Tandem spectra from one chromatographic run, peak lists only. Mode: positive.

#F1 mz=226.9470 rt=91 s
mass/charge	128.0725	130.0650	139.0564	155.0599	156.0647	158.9633	169.0776	183.0927	184.0838	212.1178
RA	153	518	454	787	189	999	189	211	185	351

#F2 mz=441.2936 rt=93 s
mass/charge	158.9637	175.0345	188.0719	200.1405	213.1229	249.0617	287.0446	305.0547	309.0858	441.2962
RA	171	264	119	136	386	600	221	136	180	999

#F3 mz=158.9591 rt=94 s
mass/charge	103.0523	115.0531	117.0571	118.0617	130.0644	131.0721	132.0809	142.0652	144.0781	146.0948
RA	109	999	779	133	730	109	562	252	96	111

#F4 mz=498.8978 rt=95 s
mass/charge	116.0706	158.9650	175.0339	249.0616	264.1311	293.0888	298.1157	299.1188	303.0995	370.1686
RA	105	74	284	273	117	105	999	126	135	68

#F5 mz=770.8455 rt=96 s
mass/charge	175.0354	227.0790	249.0615	264.1318	298.1172	309.0916	311.0093	351.1658	395.0664	543.1187
RA	323	707	999	161	169	165	170	117	130	124

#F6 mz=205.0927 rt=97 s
mass/charge	115.0532	117.0564	118.0641	130.0644	132.0799	142.0644	143.0721	144.0795	146.0594	170.0600
RA	359	255	999	175	233	181	370	279	641	113

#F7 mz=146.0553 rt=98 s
mass/charge	103.0531	115.0528	116.0486	117.0572	118.0637	119.0675	128.0480	142.0650	143.0728	144.0809
RA	116	685	139	945	999	109	107	268	495	348

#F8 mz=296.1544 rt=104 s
mass/charge	95.0591	110.0712	130.0645	136.0609	137.0637	158.0600	219.1614	252.1328	278.1470	296.1576
RA	86	69	59	999	98	43	123	102	108	493

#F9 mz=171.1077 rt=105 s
mass/charge	97.0633	98.0951	105.0438	111.9836	114.0901	118.0659	128.0486	130.0639	131.0683	132.0427
RA	346	244	139	100	347	225	282	999	192	247

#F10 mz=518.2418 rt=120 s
mass/charge	116.0698	136.0751	215.1387	261.1237	262.1269	286.1034	304.1138	375.1879	385.1718	403.1821
RA	248	150	160	999	139	409	171	143	248	156

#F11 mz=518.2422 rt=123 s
mass/charge	105.0650	116.0697	136.0749	261.1238	286.1035	304.1148	357.1785	375.1876	385.1724	403.1824
RA	128	186	156	999	345	197	110	122	201	141

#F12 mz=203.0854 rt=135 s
mass/charge	115.0531	117.0565	118.0642	128.0611	129.0691	130.0646	142.0650	143.0722	146.0589	156.0804
RA	209	999	757	430	628	432	160	395	231	569

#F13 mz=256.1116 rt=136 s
mass/charge	96.0425	98.0589	107.0479	113.0698	119.0486	136.0748	147.0434	154.0726	155.0809	233.1282
RA	68	261	999	125	133	663	56	264	154	51

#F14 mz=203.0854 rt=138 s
mass/charge	115.0533	117.0564	118.0639	128.0610	129.0688	130.0650	143.0724	146.0598	156.0801	157.0869
RA	165	999	718	430	588	427	381	232	648	176

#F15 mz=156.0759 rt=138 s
mass/charge	115.0533	117.0568	118.0624	127.0536	128.0608	129.0681	130.0651	142.0658	143.0722	154.0658
RA	488	466	161	157	999	648	546	145	647	245

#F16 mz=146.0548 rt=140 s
mass/charge	103.0527	106.0634	115.0538	117.0567	118.0632	128.0588	130.0641	131.0727	143.0724	144.0759
RA	999	553	845	656	433	183	781	762	295	255

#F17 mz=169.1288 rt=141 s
mass/charge	104.0483	108.0686	111.9847	118.0635	121.0763	122.0826	128.0492	132.0445	132.0779	146.0598
RA	275	374	620	273	999	438	519	429	348	216

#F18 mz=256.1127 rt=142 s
mass/charge	98.0591	107.0480	113.0698	119.0483	120.0799	136.0751	147.0431	154.0736	155.0810
RA	233	999	116	132	54	642	61	210	145

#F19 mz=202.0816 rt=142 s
mass/charge	115.0533	117.0563	118.0639	128.0609	129.0690	130.0648	143.0723	146.0595	156.0803	157.0868
RA	149	999	689	370	560	390	334	247	675	172

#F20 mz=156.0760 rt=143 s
mass/charge	117.0569	127.0529	128.0610	129.0678	130.0645	141.0562	143.0726	144.0750	154.0653	156.0793
RA	567	192	999	385	310	163	652	128	294	374

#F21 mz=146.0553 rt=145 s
mass/charge	103.0527	115.0536	116.0563	117.0563	118.0637	128.0608	130.0639	131.0727	143.0725	144.0777
RA	771	658	244	692	252	275	999	375	391	401

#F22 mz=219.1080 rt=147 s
mass/charge	117.0564	118.0638	129.0689	130.0647	132.0799	143.0723	144.0800	146.0594	156.0800	158.0960
RA	896	737	587	476	297	333	432	548	999	283

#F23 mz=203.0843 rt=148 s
mass/charge	115.0532	117.0564	118.0639	128.0607	129.0688	130.0645	143.0722	146.0592	156.0803	157.0868
RA	185	999	775	346	620	388	354	239	649	155

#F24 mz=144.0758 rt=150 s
mass/charge	103.0526	106.0642	115.0529	116.0478	117.0562	118.0640	128.0495	130.0635	131.0724	144.0797
RA	680	379	950	252	879	567	432	789	590	999

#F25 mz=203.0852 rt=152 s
mass/charge	115.0534	117.0564	118.0638	128.0612	129.0687	130.0647	143.0722	146.0594	156.0802	184.0757
RA	170	999	650	362	599	388	339	301	654	161

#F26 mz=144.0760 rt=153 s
mass/charge	103.0536	107.0703	115.0526	116.0562	117.0572	118.0640	128.0479	130.0638	131.0720	144.0787
RA	419	155	560	158	826	368	269	999	419	728

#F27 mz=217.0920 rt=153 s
mass/charge	117.0565	118.0640	128.0611	129.0691	130.0646	143.0724	144.0800	146.0596	156.0803	158.0965
RA	966	752	310	601	567	434	495	500	999	334

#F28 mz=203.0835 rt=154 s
mass/charge	115.0532	117.0563	118.0637	128.0612	129.0690	130.0648	143.0723	146.0598	156.0802	157.0858
RA	150	999	658	367	571	370	339	247	583	155

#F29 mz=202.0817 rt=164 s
mass/charge	115.0534	117.0564	118.0638	128.0613	129.0689	130.0646	143.0722	146.0592	156.0801	157.0865
RA	183	999	659	330	594	400	355	241	713	173

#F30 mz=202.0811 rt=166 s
mass/charge	115.0534	117.0564	118.0637	128.0612	129.0690	130.0650	132.0801	143.0724	146.0596	156.0801
RA	171	999	673	387	599	384	163	313	247	661

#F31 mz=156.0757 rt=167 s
mass/charge	115.0526	116.0597	117.0564	127.0535	128.0611	129.0685	130.0651	142.0652	143.0727	154.0656
RA	220	93	360	139	999	323	364	101	563	170

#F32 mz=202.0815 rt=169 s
mass/charge	115.0536	117.0563	118.0639	128.0610	129.0690	130.0649	143.0724	146.0594	156.0803	157.0867
RA	144	999	668	378	541	369	331	218	627	136

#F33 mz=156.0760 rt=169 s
mass/charge	115.0533	117.0567	127.0537	128.0619	129.0685	130.0648	142.0650	143.0722	154.0646	156.0799
RA	276	709	193	999	467	640	182	998	443	390

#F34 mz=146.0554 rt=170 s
mass/charge	103.0529	106.0646	115.0526	117.0572	118.0641	128.0610	130.0646	131.0708	143.0725	144.0813
RA	246	417	240	467	397	133	999	361	327	233

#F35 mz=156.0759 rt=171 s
mass/charge	103.0533	115.0532	116.0599	117.0567	127.0536	128.0610	129.0689	130.0648	143.0723	154.0646
RA	128	247	97	571	192	999	550	380	768	500

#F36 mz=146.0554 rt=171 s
mass/charge	103.0528	106.0631	115.0534	117.0560	118.0642	128.0494	130.0636	131.0726	143.0720	144.0799
RA	418	157	366	630	358	185	999	455	180	365

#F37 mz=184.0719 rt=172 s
mass/charge	97.9677	115.0533	118.9423	125.0710	128.0610	129.0687	139.0525	156.0802	166.0651	184.0759
RA	500	606	276	331	999	746	326	338	386	526

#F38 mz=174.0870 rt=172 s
mass/charge	104.0482	117.0560	118.0645	128.0494	129.0658	130.0647	132.0435	132.0796	144.0790	146.0589
RA	466	974	345	961	233	908	999	734	284	529

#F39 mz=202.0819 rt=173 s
mass/charge	115.0533	117.0565	118.0637	128.0613	129.0689	130.0648	143.0724	146.0594	156.0804	157.0869
RA	173	999	716	385	623	395	351	225	603	161

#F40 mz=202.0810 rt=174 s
mass/charge	115.0533	117.0563	118.0638	128.0611	129.0691	130.0651	143.0723	146.0594	156.0805	157.0871
RA	154	999	743	365	655	409	318	252	738	156

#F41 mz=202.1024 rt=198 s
mass/charge	117.0569	118.0635	127.0531	128.0603	129.0696	130.0664	143.0726	155.0606	156.0806	157.0877
RA	999	639	169	496	550	337	337	161	538	241

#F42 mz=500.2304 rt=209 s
mass/charge	116.0696	185.0564	240.0982	258.1086	268.0927	286.1037	339.1668	367.1620	385.1703	500.2293
RA	857	391	208	214	999	551	246	657	245	233

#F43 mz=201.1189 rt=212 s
mass/charge	98.0598	118.0635	124.1109	127.0519	130.0644	132.0793	137.1105	142.0647	154.0719	155.0601
RA	694	579	579	405	999	421	379	389	815	473

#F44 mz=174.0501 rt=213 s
mass/charge	104.0484	115.0540	117.0572	118.0639	128.0485	129.0473	132.0437	133.0471	146.0601	147.0630
RA	312	52	133	598	701	110	999	80	151	56

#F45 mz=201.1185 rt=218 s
mass/charge	98.0590	100.0747	117.0567	118.0646	124.1102	128.0603	130.0648	154.0771	169.1340	199.0849
RA	822	619	594	544	569	873	999	626	544	557

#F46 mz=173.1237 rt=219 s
mass/charge	102.0456	104.0486	117.0556	117.0683	118.0641	128.0487	129.0516	132.0439	133.0460	146.0593
RA	80	397	277	79	407	999	177	899	138	203

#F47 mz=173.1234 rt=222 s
mass/charge	101.0379	104.0483	117.0560	118.0642	119.0686	128.0490	129.0449	130.0644	132.0436	146.0601
RA	76	357	192	575	74	999	125	180	915	246

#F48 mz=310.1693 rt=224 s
mass/charge	110.0700	116.0695	128.1050	129.1018	158.0959	169.1337	170.1353	173.1284	174.0559	197.1287
RA	122	769	71	60	68	999	85	280	105	126

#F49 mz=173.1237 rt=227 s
mass/charge	104.0483	117.0568	118.0639	128.0482	129.0484	130.0656	132.0433	133.0445	146.0603	169.0767
RA	369	245	509	758	147	174	999	97	227	97

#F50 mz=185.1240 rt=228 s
mass/charge	97.9681	99.0540	112.1112	114.0906	116.0486	140.0485	144.0440	167.0593	168.0694	183.0909
RA	77	82	109	83	534	51	999	55	56	122

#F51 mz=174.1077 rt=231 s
mass/charge	101.0375	104.0480	117.0573	118.0643	128.0490	128.1058	129.0439	132.0435	132.1010	146.0602
RA	130	467	227	589	810	170	171	999	274	193

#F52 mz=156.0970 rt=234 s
mass/charge	100.9412	103.0531	103.0678	107.0272	113.0706	115.0533	117.0559	125.0009	143.0724	144.0805
RA	292	430	315	226	243	281	773	281	999	883

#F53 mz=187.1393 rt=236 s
mass/charge	97.9674	112.0611	115.0539	116.0487	118.0633	128.9358	144.0440	145.0443	146.0604	155.1163
RA	64	99	75	342	137	70	999	79	75	62

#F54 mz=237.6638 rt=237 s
mass/charge	101.0696	129.1014	130.0856	131.0888	142.1218	147.1120	148.1149	169.1336	187.1439	199.1804
RA	180	401	950	65	144	999	60	125	557	149

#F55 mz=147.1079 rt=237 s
mass/charge	101.0354	103.0530	105.0430	107.0473	116.0481	117.0560	118.0640	128.0494	129.0511	130.0401
RA	192	999	449	161	227	175	201	680	305	179

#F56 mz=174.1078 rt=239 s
mass/charge	104.0478	117.0570	118.0640	128.0485	128.1071	130.0641	131.0600	132.0430	132.1011	146.0582
RA	467	486	966	794	562	267	157	999	274	248

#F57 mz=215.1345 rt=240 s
mass/charge	103.0529	105.0689	113.0339	118.0651	120.0799	121.0827	128.0569	130.0640	146.0968	191.0862
RA	367	220	117	88	999	105	99	111	99	89

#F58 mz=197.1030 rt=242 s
mass/charge	98.0591	127.0532	128.0612	129.0689	154.0654	155.0712	156.0794	181.0761	182.0836	183.0871
RA	68	58	346	585	431	194	187	419	999	85

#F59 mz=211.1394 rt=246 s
mass/charge	98.0586	114.0902	120.0798	127.0858	138.1268	153.0650	154.0730	155.0767	155.1537	183.1491
RA	857	304	182	93	494	177	999	116	173	348

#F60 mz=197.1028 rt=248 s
mass/charge	123.0910	128.0613	129.0690	149.1067	154.0647	155.0712	156.0801	181.0760	182.0836	183.0880
RA	78	364	529	137	428	189	196	419	999	132

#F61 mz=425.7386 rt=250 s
mass/charge	116.0697	183.1490	184.1525	211.1437	212.1467	213.1232	213.1498	217.1176	265.1553	312.1913
RA	430	531	77	999	687	217	79	214	326	181

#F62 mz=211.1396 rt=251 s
mass/charge	98.0588	114.0903	127.0859	137.0707	138.1272	153.0652	154.0731	155.0776	155.1538	183.1492
RA	753	300	82	70	476	164	999	101	223	362

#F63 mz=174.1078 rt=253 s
mass/charge	101.0369	103.0522	104.0487	117.0564	118.0640	128.0482	129.0479	132.0435	132.1020	146.0595
RA	58	64	405	215	395	814	74	999	122	253

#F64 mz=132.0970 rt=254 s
mass/charge	95.0491	102.0454	103.0533	105.0439	105.0622	106.0618	112.9537	115.0526	128.0618	130.0650
RA	289	157	999	198	124	248	248	165	173	132

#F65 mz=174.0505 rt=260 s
mass/charge	103.0531	104.0489	105.0459	117.0562	118.0638	128.0487	130.0645	132.0436	133.0478	146.0598
RA	188	368	83	273	469	873	494	999	102	196

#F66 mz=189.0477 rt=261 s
mass/charge	98.0186	103.0523	115.0541	116.0479	118.0636	120.0784	140.0477	144.0404	145.0554	167.0595
RA	568	631	737	668	887	999	699	537	456	705

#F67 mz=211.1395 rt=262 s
mass/charge	98.0588	110.0589	114.0904	127.0859	138.1271	153.0654	154.0732	155.1534	166.1230	183.1489
RA	999	94	981	144	667	87	487	94	89	343

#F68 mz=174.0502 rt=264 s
mass/charge	103.0532	104.0483	105.0445	117.0564	118.0643	128.0489	129.0493	130.0647	132.0435	146.0596
RA	154	413	100	269	690	848	95	719	999	166

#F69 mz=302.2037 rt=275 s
mass/charge	118.0641	128.0486	131.1172	132.0436	144.1009	146.0593	154.0855	169.1332	174.0548	197.1287
RA	125	226	102	438	128	411	244	272	999	151

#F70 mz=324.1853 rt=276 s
mass/charge	98.0583	116.0700	120.0800	130.0643	154.0732	172.1124	217.1334	245.1286	246.1316	324.1894
RA	93	169	597	104	509	120	163	999	145	242

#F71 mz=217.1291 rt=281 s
mass/charge	103.0534	116.0485	118.0640	120.0801	130.0640	131.0677	144.0802	157.0751	191.0863	192.0903
RA	492	150	466	346	999	159	176	565	344	148

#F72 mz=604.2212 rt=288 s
mass/charge	213.1234	229.0975	245.1283	296.1965	360.1913	361.1957	395.2649	396.2674	457.1718	604.2250
RA	999	167	357	231	980	174	520	96	89	226

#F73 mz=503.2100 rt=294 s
mass/charge	116.0691	130.0644	183.0914	184.0756	185.0789	188.0702	213.1225	229.0969	230.1002	503.2125
RA	59	100	123	480	62	67	95	999	147	55

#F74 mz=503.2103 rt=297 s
mass/charge	116.0696	130.0641	183.0913	184.0755	185.0788	188.0711	213.1233	229.0971	230.1008	503.2137
RA	63	88	107	505	61	64	84	999	134	65

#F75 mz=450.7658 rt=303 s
mass/charge	110.0700	116.0695	149.0745	173.0704	212.1022	213.1235	345.7006	394.2272	394.7287	450.7696
RA	267	847	218	153	325	600	135	862	232	999

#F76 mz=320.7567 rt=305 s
mass/charge	114.0902	142.0858	150.1294	185.1646	196.1331	202.1914	213.1598	220.1680	276.7108	277.2124
RA	908	846	610	507	571	740	678	999	373	121

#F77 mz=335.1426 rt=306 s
mass/charge	101.0405	112.0854	113.9999	114.0905	127.0570	130.0853	142.0859	161.0448	171.0241	189.0385
RA	221	177	250	999	115	158	403	237	152	625

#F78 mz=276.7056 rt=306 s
mass/charge	118.0396	130.0649	144.0801	191.0859	192.0932	202.0783	203.0855	205.1007	219.0798	220.0890
RA	89	173	168	509	716	221	267	155	83	999

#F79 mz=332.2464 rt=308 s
mass/charge	95.0594	112.0856	114.0000	114.0903	115.0941	130.0645	142.0854	171.0223	189.0343	213.1589
RA	115	164	102	999	116	112	451	111	146	149

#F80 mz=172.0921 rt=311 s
mass/charge	103.0522	115.0539	117.0555	118.0644	128.0491	129.0452	130.0634	131.0668	132.0442	146.0595
RA	362	184	284	538	622	184	999	173	611	275

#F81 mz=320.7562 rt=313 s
mass/charge	114.0904	116.0697	120.0800	142.0850	171.1496	175.1188	188.0711	202.1907	220.1679	271.1749
RA	445	809	999	355	695	605	435	305	458	300

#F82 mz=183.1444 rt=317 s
mass/charge	97.9671	113.9625	116.0501	117.0551	120.0430	123.0526	130.0649	144.0431	144.0663	145.0536
RA	342	379	546	361	500	264	574	999	305	634

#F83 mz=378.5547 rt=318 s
mass/charge	116.0697	120.0797	171.1497	183.1490	199.1438	211.1438	219.1491	375.1912	376.1917	376.2209
RA	663	870	999	320	307	180	250	135	171	232

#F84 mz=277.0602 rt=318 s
mass/charge	113.9996	118.0643	130.0648	132.0108	162.0368	191.0855	192.0933	202.0775	203.0861	220.0884
RA	236	197	207	999	189	577	804	284	287	895

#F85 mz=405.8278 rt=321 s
mass/charge	114.0903	116.0695	142.0856	144.0443	185.1641	213.1595	326.2431	332.1077	403.1453	405.8311
RA	445	144	999	149	243	264	552	304	216	167

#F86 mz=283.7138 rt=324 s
mass/charge	160.0217	191.0853	192.0928	193.0961	202.0773	203.0857	204.0922	205.0999	220.0886	221.0920
RA	145	537	999	136	224	307	121	185	975	194

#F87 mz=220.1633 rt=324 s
mass/charge	117.0567	117.0689	130.0636	132.0805	144.0801	156.0808	165.0676	190.0748	191.0841	192.0885
RA	361	245	951	283	477	273	276	245	999	317

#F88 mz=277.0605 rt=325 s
mass/charge	100.1099	120.0801	132.0103	144.0808	191.0856	192.0927	202.0770	203.0850	204.0919	220.0884
RA	122	182	141	143	495	999	245	359	122	797

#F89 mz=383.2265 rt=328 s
mass/charge	116.0700	120.0795	171.1494	192.1010	199.1450	207.1117	219.1498	245.1378	305.1876	383.2307
RA	725	789	999	321	300	161	275	154	171	667

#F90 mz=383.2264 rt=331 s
mass/charge	120.0799	147.1126	171.1490	172.1526	199.1436	214.1800	219.1489	229.0974	233.1652	383.2292
RA	409	184	891	109	366	144	91	108	129	999

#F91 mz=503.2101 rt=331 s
mass/charge	130.0645	183.0920	184.0755	185.0789	188.0703	229.0971	230.1003	283.1442	503.2138
RA	94	105	490	56	54	999	123	46	52

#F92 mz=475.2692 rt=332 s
mass/charge	116.0698	212.1033	213.1229	214.1267	229.1549	236.1392	264.1343	383.2289	422.2393	475.2712
RA	315	107	999	162	85	153	91	73	71	143

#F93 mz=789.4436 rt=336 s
mass/charge	130.0644	159.0915	260.1967	312.1341	413.1815	414.1847	431.1924	512.2499	526.2657	789.4472
RA	104	275	93	180	431	105	264	135	110	999

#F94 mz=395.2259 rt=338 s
mass/charge	116.0698	129.1014	130.0642	130.0854	144.0647	147.1124	159.0917	246.1811	315.1867	323.7003
RA	502	203	351	231	429	489	999	308	537	450

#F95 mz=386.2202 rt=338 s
mass/charge	114.0902	116.0694	120.0796	136.9743	188.1426	213.0477	229.0976	245.1659	273.1587	275.1393
RA	250	882	586	252	433	999	249	401	321	494

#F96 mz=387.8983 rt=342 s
mass/charge	116.0699	120.0798	171.1490	188.1434	199.1435	219.1493	245.1647	273.1595	275.1388	387.9012
RA	213	510	999	251	383	118	193	368	602	981

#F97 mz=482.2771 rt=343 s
mass/charge	116.0692	120.0794	136.0739	171.1480	213.1237	337.1878	387.9029	416.2819	478.2168	482.2781
RA	999	150	118	168	379	233	166	162	174	271

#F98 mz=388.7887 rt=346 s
mass/charge	112.0860	114.0903	142.0856	196.1331	213.1595	220.1676	225.1710	276.7097	326.2438	333.2518
RA	349	551	999	190	264	316	227	334	557	206

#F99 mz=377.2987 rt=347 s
mass/charge	114.0903	142.0856	196.1330	202.1913	213.1594	220.1676	276.7096	277.2111	326.2437	333.2516
RA	263	400	309	456	246	968	917	283	999	484

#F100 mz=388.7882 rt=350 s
mass/charge	112.0860	114.0905	142.0856	213.1597	220.1674	225.1708	276.7096	326.2438	333.2518	340.2593
RA	336	412	999	278	366	290	427	682	323	201

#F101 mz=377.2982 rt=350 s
mass/charge	142.0856	196.1330	202.1914	213.1595	220.1676	276.7097	277.2113	326.2438	333.2517	333.7531
RA	333	269	471	220	867	999	311	860	564	222

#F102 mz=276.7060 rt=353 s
mass/charge	129.1015	130.0638	191.0843	192.0937	203.0851	204.0924	205.1008	220.0885	235.1124	257.1964
RA	671	112	96	329	210	82	202	999	200	154

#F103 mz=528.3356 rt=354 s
mass/charge	183.1489	185.1637	187.1079	211.1433	212.1473	213.1228	213.1587	219.1334	310.2125	528.3388
RA	986	132	144	999	180	276	172	218	267	658

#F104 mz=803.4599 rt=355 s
mass/charge	130.0643	159.0916	260.1967	312.1341	330.1446	413.1816	414.1847	431.1922	526.2654	803.4619
RA	95	251	176	171	94	410	100	262	239	999

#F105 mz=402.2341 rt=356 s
mass/charge	116.0696	129.1014	130.0643	130.0851	144.0650	147.1122	159.0917	260.1967	322.1945	330.7074
RA	400	189	359	218	406	503	999	440	409	371

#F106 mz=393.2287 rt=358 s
mass/charge	100.1108	112.0860	114.0903	142.0853	156.1016	225.1709	227.1754	283.7173	326.2442	340.2593
RA	816	530	478	999	323	367	444	525	388	912

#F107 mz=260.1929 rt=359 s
mass/charge	103.0529	105.0686	113.0334	114.0903	120.0799	121.0836	188.1436
RA	171	97	97	59	999	125	134

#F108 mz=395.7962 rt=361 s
mass/charge	100.1109	112.0859	114.0903	142.0856	185.1648	213.1598	227.1761	283.7176	326.2438	340.2599
RA	194	221	668	999	283	385	210	198	730	276

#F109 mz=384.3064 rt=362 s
mass/charge	100.1108	142.0857	202.1913	210.1488	213.1593	227.1753	283.7176	284.2185	326.2437	340.2594
RA	870	293	550	315	280	792	999	316	765	692

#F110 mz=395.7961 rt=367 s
mass/charge	100.1106	112.0859	114.0902	142.0855	213.1595	220.1676	227.1754	276.7098	326.2437	340.2598
RA	181	390	500	999	231	247	370	315	613	612

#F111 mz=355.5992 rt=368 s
mass/charge	120.0791	129.1012	162.0907	213.1256	220.0874	289.2165	294.8910	303.1407	343.9244	349.9336
RA	311	999	276	364	519	406	338	293	279	705

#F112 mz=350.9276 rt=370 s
mass/charge	116.0699	120.0794	129.1015	144.0785	188.0449	294.8932	307.1169	308.1202	345.2607	350.9300
RA	416	230	414	264	243	189	592	245	249	999

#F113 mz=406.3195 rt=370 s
mass/charge	100.1108	114.0903	128.1063	142.0855	156.1014	185.1649	213.1598	227.1755	326.2436	340.2592
RA	999	551	265	953	423	257	387	331	450	704

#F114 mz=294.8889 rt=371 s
mass/charge	95.0844	110.0708	116.0692	129.1024	144.0425	212.1185	220.0889	257.1981	257.2473	294.8918
RA	544	254	288	504	999	263	312	439	232	659

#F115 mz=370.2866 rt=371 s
mass/charge	129.1014	257.1970	294.8922	295.2267	355.1393	358.9444	364.2864	364.9529	368.2852	370.2898
RA	157	48	72	42	36	27	211	68	57	999

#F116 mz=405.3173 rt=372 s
mass/charge	100.1108	114.0902	128.1060	142.0855	156.1013	185.1647	213.1596	227.1754	326.2437	340.2594
RA	890	617	250	999	424	309	340	346	553	607

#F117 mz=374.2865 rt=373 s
mass/charge	129.1015	257.1969	294.8928	364.2868	364.9532	368.2856	370.2903	370.9587	371.2934	374.2903
RA	224	55	73	82	83	94	430	294	58	999

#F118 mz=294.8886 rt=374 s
mass/charge	95.0846	120.0800	121.0835	129.1010	130.0858	144.0434	220.0876	222.1262	257.1960	267.1483
RA	103	999	128	440	93	172	96	218	117	105

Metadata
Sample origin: Photorhabdus or Xenorhabdus
MS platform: impact
Preparation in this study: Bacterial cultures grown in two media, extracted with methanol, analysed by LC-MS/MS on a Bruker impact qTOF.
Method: Bruker impact qTOF LC-MS/MS
Extract: methanol
Material: bacterial culture extract
Title: PhotoXeno Thai screen
MassIVE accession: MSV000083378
